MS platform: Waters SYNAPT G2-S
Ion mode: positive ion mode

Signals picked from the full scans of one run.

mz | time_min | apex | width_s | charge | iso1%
761.529 | 22.54 | 5.0e2 | 3 | - | -
325.215 | 22.54 | 4.7e2 | 3 | - | -
505.331 | 22.54 | 3.3e2 | 3 | - | -
299.347 | 22.55 | 4.7e2 | 2 | - | -
492.290 | 22.55 | 4.5e2 | 3 | - | -
337.289 | 22.55 | 3.9e2 | 1 | - | -
527.254 | 22.55 | 2.6e2 | 5 | - | -
180.981 | 22.55 | 4.2e2 | 2 | - | -
805.535 | 22.55 | 3.8e2 | 2 | - | -
538.366 | 22.55 | 3.2e2 | 1 | - | -
584.483 | 22.56 | 2.6e2 | 3 | - | -
611.365 | 22.56 | 3.6e2 | 2 | - | -
482.409 | 22.56 | 3.2e2 | 4 | - | -
332.216 | 22.57 | 3.6e2 | 1 | - | -
320.575 | 22.57 | 2.9e2 | 4 | - | -
501.382 | 22.57 | 2.7e2 | 3 | - | -
617.344 | 22.57 | 2.7e2 | 1 | - | -
505.326 | 22.58 | 3.4e2 | 5 | - | -
509.419 | 22.58 | 3.3e2 | 5 | - | -
504.322 | 22.58 | 3.7e2 | 2 | - | -
952.299 | 22.58 | 3.0e2 | 6 | - | -
611.352 | 22.59 | 4.4e2 | 2 | - | -
672.529 | 22.59 | 5.0e2 | 3 | - | -
951.302 | 22.59 | 3.4e2 | 7 | - | -
895.248 | 22.59 | 2.9e2 | 2 | - | -
503.293 | 22.61 | 3.5e2 | 3 | - | -
327.376 | 22.61 | 3.4e2 | 2 | - | -
320.242 | 22.61 | 2.8e2 | 4 | - | -
727.424 | 22.61 | 3.7e2 | 6 | - | -
503.305 | 22.61 | 3.6e2 | 2 | - | -
457.352 | 22.61 | 2.6e2 | 2 | - | -
497.426 | 22.61 | 2.6e2 | 2 | - | -
540.445 | 22.61 | 2.7e2 | 1 | - | -
468.397 | 22.62 | 5.0e2 | 3 | - | -
806.554 | 22.62 | 4.1e2 | 4 | - | -
517.285 | 22.62 | 3.1e2 | 3 | - | -
708.493 | 22.62 | 2.6e2 | 2 | - | -
337.363 | 22.62 | 4.3e2 | 2 | - | -
605.410 | 22.62 | 2.9e2 | 4 | - | -
473.350 | 22.63 | 3.9e2 | 7 | - | -
